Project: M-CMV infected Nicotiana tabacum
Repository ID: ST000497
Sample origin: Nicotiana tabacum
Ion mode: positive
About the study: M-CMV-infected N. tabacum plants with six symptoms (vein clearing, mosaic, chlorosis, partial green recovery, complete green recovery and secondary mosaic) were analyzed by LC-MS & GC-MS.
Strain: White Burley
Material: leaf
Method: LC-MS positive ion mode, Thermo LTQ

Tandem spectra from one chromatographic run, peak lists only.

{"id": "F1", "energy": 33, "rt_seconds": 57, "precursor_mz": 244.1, "ms2": [[111.9,999]]}

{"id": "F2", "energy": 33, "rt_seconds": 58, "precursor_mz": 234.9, "ms2": [[118.0,999],[189.9,247],[217.2,131],[188.9,56],[216.2,43],[207.0,38],[72.0,33],[179.1,29],[187.9,25],[235.0,19],[191.0,19],[206.0,15],[162.0,11],[202.0,11]]}

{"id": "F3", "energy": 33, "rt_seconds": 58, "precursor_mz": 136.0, "ms2": [[135.9,999],[88.9,134],[106.9,63],[117.8,37],[117.0,30],[107.9,17],[89.9,12],[119.0,11],[109.0,8]]}

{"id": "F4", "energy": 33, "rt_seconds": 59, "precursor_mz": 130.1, "ms2": [[130.0,999],[112.0,265],[85.0,124],[111.0,15],[84.0,7]]}

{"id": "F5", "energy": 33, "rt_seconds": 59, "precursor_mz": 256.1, "ms2": [[123.9,999]]}

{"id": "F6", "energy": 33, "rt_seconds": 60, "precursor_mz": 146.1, "ms2": [[100.9,999],[146.1,864],[128.0,827],[126.9,388],[128.9,214],[86.1,55],[98.9,54],[101.9,54],[84.0,49],[83.0,43],[118.0,32],[71.8,27],[117.0,26],[70.9,23]]}

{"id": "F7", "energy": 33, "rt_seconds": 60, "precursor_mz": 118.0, "ms2": [[71.9,999],[117.9,399],[99.9,14]]}

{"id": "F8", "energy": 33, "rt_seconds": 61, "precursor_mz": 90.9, "ms2": [[90.8,999],[72.9,57],[61.9,12],[74.0,6],[72.0,5]]}

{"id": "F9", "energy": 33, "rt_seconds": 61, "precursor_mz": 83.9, "ms2": [[83.8,999],[82.8,16]]}

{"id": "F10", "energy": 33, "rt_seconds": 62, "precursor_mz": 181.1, "ms2": [[134.1,999],[133.0,593],[163.0,330],[135.1,260],[138.0,152],[162.0,75],[150.0,55],[164.1,55],[160.8,27],[136.1,27],[152.0,21],[144.9,20],[153.1,16],[124.1,11]]}

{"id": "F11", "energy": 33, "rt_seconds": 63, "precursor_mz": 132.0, "ms2": [[132.1,999],[86.8,56],[113.9,43],[68.9,37]]}

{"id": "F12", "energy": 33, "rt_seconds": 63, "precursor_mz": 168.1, "ms2": [[149.9,999]]}

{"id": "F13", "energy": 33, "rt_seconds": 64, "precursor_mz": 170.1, "ms2": [[124.0,999],[150.9,354],[153.0,311],[141.0,71],[152.1,58],[142.0,11],[149.9,11]]}

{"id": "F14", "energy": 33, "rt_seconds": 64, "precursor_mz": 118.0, "ms2": [[118.0,999],[71.8,847],[99.9,171],[101.0,27],[99.0,19],[84.9,14]]}

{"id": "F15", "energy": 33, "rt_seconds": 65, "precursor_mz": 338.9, "ms2": [[170.0,999],[124.0,80],[153.1,58]]}

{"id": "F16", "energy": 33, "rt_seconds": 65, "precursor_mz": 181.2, "ms2": [[134.0,999],[133.0,587],[135.0,277],[162.9,265],[162.0,96],[164.1,42],[132.1,39],[160.9,26],[136.1,22],[145.0,13],[119.8,12],[146.1,10],[150.2,10],[138.1,10]]}

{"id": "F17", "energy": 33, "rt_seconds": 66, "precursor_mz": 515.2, "ms2": [[458.3,999],[341.2,734],[432.4,585],[472.4,356],[497.4,252],[459.3,247],[469.4,171],[284.2,159],[342.3,154],[433.4,125],[295.3,109],[484.4,87],[473.4,77],[297.3,71]]}

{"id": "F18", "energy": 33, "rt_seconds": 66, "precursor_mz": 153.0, "ms2": [[135.8,999],[106.9,301]]}

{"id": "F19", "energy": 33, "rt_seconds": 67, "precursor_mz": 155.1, "ms2": [[136.9,999],[138.0,816],[108.0,292],[109.0,260],[107.0,82],[135.9,74]]}

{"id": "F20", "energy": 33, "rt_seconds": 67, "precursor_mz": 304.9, "ms2": [[153.0,999],[135.9,57],[107.0,15]]}

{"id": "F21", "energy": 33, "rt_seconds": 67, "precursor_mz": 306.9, "ms2": [[153.0,999],[154.0,908],[289.3,75],[288.3,68],[154.8,38],[136.0,32],[137.0,29],[231.9,16],[274.1,16],[107.0,15],[291.7,14],[262.0,14],[260.0,14],[209.2,10]]}

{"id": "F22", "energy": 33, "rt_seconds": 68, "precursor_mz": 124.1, "ms2": [[123.9,999],[123.1,135]]}

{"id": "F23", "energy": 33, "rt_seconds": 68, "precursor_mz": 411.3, "ms2": [[295.2,999],[354.3,683],[368.4,260],[380.4,246],[328.3,194],[296.3,152],[355.4,152],[323.2,116],[369.3,61],[329.4,57],[381.4,56],[342.3,45],[292.2,37],[266.3,29]]}

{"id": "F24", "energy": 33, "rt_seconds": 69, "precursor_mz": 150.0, "ms2": [[132.9,999],[103.9,335],[132.1,207],[150.0,24],[105.9,19],[123.1,17],[131.1,14]]}

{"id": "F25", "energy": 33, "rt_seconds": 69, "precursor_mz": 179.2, "ms2": [[147.9,999],[149.0,100],[122.0,92],[130.0,61],[162.1,58],[149.9,48],[133.0,32],[136.0,28],[161.0,23],[159.9,17],[132.0,15],[123.0,14],[134.2,14],[83.9,14]]}

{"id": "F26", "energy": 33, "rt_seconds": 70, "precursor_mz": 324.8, "ms2": [[163.1,999],[306.2,763],[307.2,616],[111.8,260],[289.4,246],[278.1,184],[263.2,173],[308.3,166],[291.8,155],[162.1,150],[280.2,131],[192.0,115],[250.6,113],[293.0,111]]}

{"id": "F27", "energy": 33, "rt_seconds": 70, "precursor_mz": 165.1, "ms2": [[133.0,999],[106.9,410],[106.0,218],[132.1,187],[130.9,102],[121.0,85],[84.8,60],[83.9,55],[134.1,46],[120.0,34],[95.0,18],[108.1,15],[130.0,12],[93.8,11]]}

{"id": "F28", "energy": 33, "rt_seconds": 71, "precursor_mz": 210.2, "ms2": [[193.0,999],[174.9,54]]}

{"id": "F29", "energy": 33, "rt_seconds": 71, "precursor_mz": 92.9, "ms2": [[93.0,999],[74.8,196],[82.9,101],[73.7,89],[57.0,19]]}

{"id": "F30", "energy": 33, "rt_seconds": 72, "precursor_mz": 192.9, "ms2": [[174.9,999],[146.8,70]]}
